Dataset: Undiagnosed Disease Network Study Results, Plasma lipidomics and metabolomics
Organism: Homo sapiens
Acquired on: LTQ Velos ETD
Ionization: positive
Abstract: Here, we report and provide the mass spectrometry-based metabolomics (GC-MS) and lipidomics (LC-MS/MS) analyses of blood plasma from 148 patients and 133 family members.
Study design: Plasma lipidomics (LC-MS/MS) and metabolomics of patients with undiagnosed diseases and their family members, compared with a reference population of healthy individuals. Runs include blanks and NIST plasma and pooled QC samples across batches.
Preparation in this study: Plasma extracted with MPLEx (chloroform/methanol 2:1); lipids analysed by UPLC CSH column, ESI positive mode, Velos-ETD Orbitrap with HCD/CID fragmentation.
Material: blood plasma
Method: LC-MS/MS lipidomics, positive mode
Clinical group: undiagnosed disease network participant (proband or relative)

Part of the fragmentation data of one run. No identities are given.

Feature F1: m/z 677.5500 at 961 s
184.015,100|185.037,30|186.036,15|659.599,13

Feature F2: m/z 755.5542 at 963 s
146.982,8|184.073,100|185.077,13|514.459,73|570.546,47|638.451,82|697.525,20

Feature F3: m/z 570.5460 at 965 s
121.112,4|123.084,5|135.089,10|137.105,5|149.115,6|207.189,5|225.187,46|254.279,21|272.297,100|273.240,6|328.302,13|496.538,11

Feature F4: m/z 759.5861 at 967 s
184.002,100|504.154,15|570.544,21|572.564,23|574.494,16|618.587,19|619.574,19|669.381,13|697.569,24|699.590,21|700.480,27|701.547,60|729.870,20|742.315,16

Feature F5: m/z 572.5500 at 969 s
135.084,13|136.094,7|137.100,7|149.093,7|225.223,49|226.206,39|254.269,22|255.287,21|272.307,98|273.276,100|274.250,9|328.311,11|329.307,17|497.518,22

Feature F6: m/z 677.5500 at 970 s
184.073,100|185.077,28|186.078,14

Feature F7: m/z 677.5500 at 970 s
184.045,100|185.043,35|186.041,16|659.507,12

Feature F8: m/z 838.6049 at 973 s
698.505,6|756.674,5|779.369,8|780.517,71|802.564,100|803.518,8|806.629,5|820.614,7

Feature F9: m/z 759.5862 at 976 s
184.073,100|185.049,24|281.194,23|430.166,18|503.024,22|570.503,38|610.216,28|635.536,62|636.453,35|699.243,27|700.530,23|701.383,45|703.316,24|741.485,23

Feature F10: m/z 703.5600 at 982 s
184.048,100|185.060,28|186.058,9|684.522,7|685.668,10

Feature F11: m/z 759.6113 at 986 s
184.074,100|504.133,11|523.235,11|576.463,54|619.987,20|621.056,19|700.368,75|701.538,20|715.750,31|716.484,14|723.568,17|725.624,10|730.351,17|741.304,22

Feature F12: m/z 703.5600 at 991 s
184.021,100|185.015,29|186.048,11|685.551,13

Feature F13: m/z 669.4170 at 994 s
544.503,6|610.371,5|611.397,100

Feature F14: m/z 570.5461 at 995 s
135.024,11|137.134,6|149.150,10|158.188,5|207.126,6|225.132,54|254.311,22|271.174,7|272.214,100|273.252,6|328.266,15|496.533,9|552.437,5|553.414,17

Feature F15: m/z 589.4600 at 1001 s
504.181,5|507.062,6|531.353,100|570.609,6|571.525,13

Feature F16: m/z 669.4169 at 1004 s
247.273,6|283.338,12|311.352,8|326.193,7|387.096,6|429.433,7|545.498,8|567.615,7|609.439,16|611.392,100|625.952,16|637.566,11|651.753,11|652.483,9

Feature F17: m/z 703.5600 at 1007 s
183.987,100|185.005,32|185.994,13|685.544,17

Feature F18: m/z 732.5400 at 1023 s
184.045,100|185.046,29|186.024,11|591.520,50|592.594,6|732.547,9

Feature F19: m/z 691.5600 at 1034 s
184.073,100|185.077,28|186.078,12

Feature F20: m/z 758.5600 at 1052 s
184.073,100|185.077,23|186.078,9|758.566,12

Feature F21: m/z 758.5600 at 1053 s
184.054,100|185.055,25|186.023,9|699.568,6

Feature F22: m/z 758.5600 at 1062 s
184.056,100|185.033,29|186.067,10

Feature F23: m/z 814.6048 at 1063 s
184.073,100|214.048,6|251.152,6|283.069,6|301.048,6|326.036,6|342.309,12|384.748,6|519.944,6|629.542,19|660.173,6|732.596,6

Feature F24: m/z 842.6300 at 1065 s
771.509,5|782.461,5|783.660,18|784.574,100|804.021,10|804.632,80|805.666,25

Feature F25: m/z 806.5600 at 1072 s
146.982,29|184.073,100|600.507,9|601.510,4|622.489,23|623.493,9

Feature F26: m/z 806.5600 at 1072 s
184.075,17|622.564,20|623.551,8|745.875,17|746.575,100|747.506,39

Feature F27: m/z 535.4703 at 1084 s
121.020,9|123.153,7|135.054,10|137.127,5|149.075,4|151.175,3|153.167,3|191.172,16|209.166,57|235.189,7|253.218,42|265.178,8|461.389,7|535.476,100

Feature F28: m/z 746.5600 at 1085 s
183.999,100|184.993,24|185.992,8|622.448,12

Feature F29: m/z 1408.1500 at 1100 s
703.646,96|704.580,100|705.510,22|718.580,4|886.073,7|886.680,52|887.620,84|888.600,21

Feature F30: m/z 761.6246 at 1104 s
184.136,66|479.461,8|505.369,23|587.328,9|619.494,12|621.111,25|621.982,13|626.032,15|633.950,11|638.822,19|703.705,100|719.632,21|729.567,9|743.673,53

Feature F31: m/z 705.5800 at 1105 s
184.073,100|185.077,26|186.077,11

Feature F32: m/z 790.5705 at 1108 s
184.089,100|262.268,9|526.373,11|610.644,19|628.594,6|649.547,12|732.636,11

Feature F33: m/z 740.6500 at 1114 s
184.049,100|185.055,25|186.061,8|710.801,12|722.666,15

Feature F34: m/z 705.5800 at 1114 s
184.073,100|185.077,26|186.078,11

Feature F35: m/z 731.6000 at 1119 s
184.100,100|185.080,29|186.090,13|682.290,20|713.725,15

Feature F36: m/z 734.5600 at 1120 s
184.034,100|185.002,30|186.006,11|685.200,8

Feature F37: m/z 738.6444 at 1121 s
184.044,100|185.042,16|721.667,15

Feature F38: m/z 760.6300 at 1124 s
146.982,11|184.073,100|185.077,21|186.078,9|577.563,96|701.555,36

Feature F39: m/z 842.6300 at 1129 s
783.552,18|784.625,100|804.618,17|805.640,8

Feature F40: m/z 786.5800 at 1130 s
125.000,5|184.073,100|185.077,38|186.078,37|187.081,7

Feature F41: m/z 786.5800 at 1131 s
184.067,100|185.066,41|186.049,38|187.144,7|645.520,21|743.451,20

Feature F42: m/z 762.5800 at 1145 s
125.000,4|184.073,100|185.077,42|186.078,44|187.081,10

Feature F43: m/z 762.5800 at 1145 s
184.002,100|185.015,55|186.025,46|187.007,14

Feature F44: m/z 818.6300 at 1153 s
184.040,100|759.791,19|760.602,88|780.696,24|781.736,5|789.796,4

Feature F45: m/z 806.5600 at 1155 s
146.982,51|184.073,11|601.519,27|623.501,100|747.494,56|806.567,35

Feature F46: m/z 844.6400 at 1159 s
184.118,6|773.643,8|785.527,43|786.591,100|806.718,33|807.654,12

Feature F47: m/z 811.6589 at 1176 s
184.035,96|185.101,34|186.035,12|627.555,10|671.507,8|753.700,24|754.621,100

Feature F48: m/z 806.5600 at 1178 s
146.982,48|184.073,10|601.519,26|623.501,100|747.494,47|806.568,23

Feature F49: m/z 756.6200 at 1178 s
184.073,100|185.077,31|186.078,25

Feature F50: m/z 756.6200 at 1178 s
184.022,100|185.036,35|186.057,24|632.542,9

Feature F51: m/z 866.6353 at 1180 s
528.503,8|681.653,7|782.716,5|806.666,24|807.660,12|808.656,100

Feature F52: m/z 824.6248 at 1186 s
544.408,53|570.454,4|765.596,24|766.602,100|792.680,20

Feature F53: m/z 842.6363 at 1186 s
184.120,19|782.680,8|783.600,72|784.681,100|810.643,4

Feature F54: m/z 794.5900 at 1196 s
184.013,100|185.031,20|526.312,5|527.290,6|735.520,11

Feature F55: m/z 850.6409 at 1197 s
464.556,4|544.433,54|570.462,7|627.678,22|667.554,10|765.885,6|768.698,6|790.818,20|791.686,100|792.631,85|814.815,5|818.730,16

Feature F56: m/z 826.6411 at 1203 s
184.047,19|462.355,12|742.697,4|766.436,9|767.556,37|768.547,100|808.603,14

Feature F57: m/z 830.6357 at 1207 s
146.982,15|184.073,100|185.078,14|336.874,5|338.879,5|375.004,4|388.664,5|445.270,9|528.981,5|547.577,5|647.563,34|737.109,5|810.371,5

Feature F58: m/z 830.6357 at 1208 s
184.132,6|504.371,15|526.380,7|550.201,6|647.563,12|770.667,6|771.562,100|772.598,97|790.676,6|794.656,5|812.714,5

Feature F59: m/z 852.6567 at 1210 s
464.309,8|465.300,9|711.583,24|792.771,23|793.710,26|794.619,100|820.650,6|834.538,6

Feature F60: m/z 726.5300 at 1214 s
361.242,19|362.240,32|363.255,17|364.231,82|365.208,100|366.191,44|707.481,14|708.500,27

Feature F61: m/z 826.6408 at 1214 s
184.058,7|520.492,6|603.561,6|643.601,30|767.501,100|768.552,63

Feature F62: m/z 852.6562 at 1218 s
478.305,10|506.426,8|670.382,5|689.473,13|696.704,7|711.354,10|721.624,6|734.527,23|735.723,100|759.528,5|789.568,6|793.605,16|794.639,69|817.730,4

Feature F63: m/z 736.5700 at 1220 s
184.073,100|185.077,25|186.078,10

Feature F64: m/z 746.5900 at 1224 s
184.060,100|185.037,30|186.080,9|605.568,5|703.499,24

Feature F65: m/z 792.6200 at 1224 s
184.017,22|651.618,4|733.536,44|734.568,100

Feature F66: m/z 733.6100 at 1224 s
184.073,100|185.077,28|186.078,10

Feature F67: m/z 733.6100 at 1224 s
184.047,100|185.045,33|186.049,13|715.664,23

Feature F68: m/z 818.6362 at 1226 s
184.064,20|759.578,14|760.577,100

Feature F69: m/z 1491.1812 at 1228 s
731.550,52|760.564,74|774.565,9|943.598,100

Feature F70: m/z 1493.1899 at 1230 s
731.564,26|732.614,47|733.676,27|760.582,36|761.594,66|762.575,37|774.651,6|775.627,7|776.632,6|943.650,37|944.654,100|945.630,64

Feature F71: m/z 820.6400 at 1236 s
184.009,100|637.529,5|761.572,34|762.596,22|782.532,7

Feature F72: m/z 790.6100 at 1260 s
184.008,100|185.097,48|186.012,43|187.040,8

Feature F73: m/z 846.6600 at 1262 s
184.053,20|787.774,21|788.597,100|808.578,23|809.617,6

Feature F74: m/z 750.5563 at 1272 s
146.982,8|184.073,36|185.077,6|495.265,55|551.328,100|607.391,69|663.454,17

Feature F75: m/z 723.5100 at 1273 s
598.618,10|599.622,15|608.510,6|625.637,6|663.574,37|664.557,100|679.539,4

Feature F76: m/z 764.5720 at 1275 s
361.313,12|378.261,100|387.259,43|390.263,4|404.289,66|623.632,8|746.676,24

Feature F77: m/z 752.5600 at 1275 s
363.227,15|364.226,18|389.293,8|390.257,54|611.533,100|664.439,14|665.434,35|734.499,10

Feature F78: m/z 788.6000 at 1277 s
184.036,100|185.038,19|186.069,6

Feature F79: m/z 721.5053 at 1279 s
184.072,100|185.133,41|186.099,9|187.054,6|328.774,5|479.291,4|597.618,13

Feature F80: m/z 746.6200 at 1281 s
184.009,91|184.986,13|603.516,9|604.562,14|605.505,100|728.585,11

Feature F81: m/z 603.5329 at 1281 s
135.060,6|149.102,6|161.147,5|163.077,7|175.093,6|177.163,5|245.157,11|249.168,8|263.171,48|267.263,24|301.213,6|319.196,54|529.474,16|603.526,100

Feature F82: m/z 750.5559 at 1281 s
146.982,11|184.073,100|185.077,21|186.078,8|361.273,10|390.276,8|495.266,29|551.329,53|604.537,4|607.391,36|663.453,10

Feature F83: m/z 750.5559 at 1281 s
184.042,5|364.294,4|390.287,29|607.400,9|626.568,17|663.450,100|707.528,5

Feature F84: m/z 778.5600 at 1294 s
385.281,18|386.304,33|387.295,23|389.321,12|390.316,33|392.313,72|393.320,100|394.305,53|637.577,6|759.725,7|760.618,31

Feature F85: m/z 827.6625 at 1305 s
184.023,100|769.739,6|809.615,33

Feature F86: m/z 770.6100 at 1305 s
184.017,76|364.191,8|407.286,6|502.325,6|629.535,100|710.518,32|711.499,12

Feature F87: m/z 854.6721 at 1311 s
470.401,6|713.685,4|769.677,8|791.538,5|794.559,22|795.631,30|796.623,100|822.690,7|837.636,5

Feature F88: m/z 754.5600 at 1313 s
361.318,16|362.324,25|363.310,16|392.341,67|393.338,100|394.321,55|613.685,5|735.661,6|736.646,33

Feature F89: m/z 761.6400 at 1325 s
184.025,100|185.026,28|186.015,12|743.614,17

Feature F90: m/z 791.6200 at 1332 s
184.073,100|185.077,28|186.078,17

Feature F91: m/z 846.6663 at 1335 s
787.683,14|788.652,100
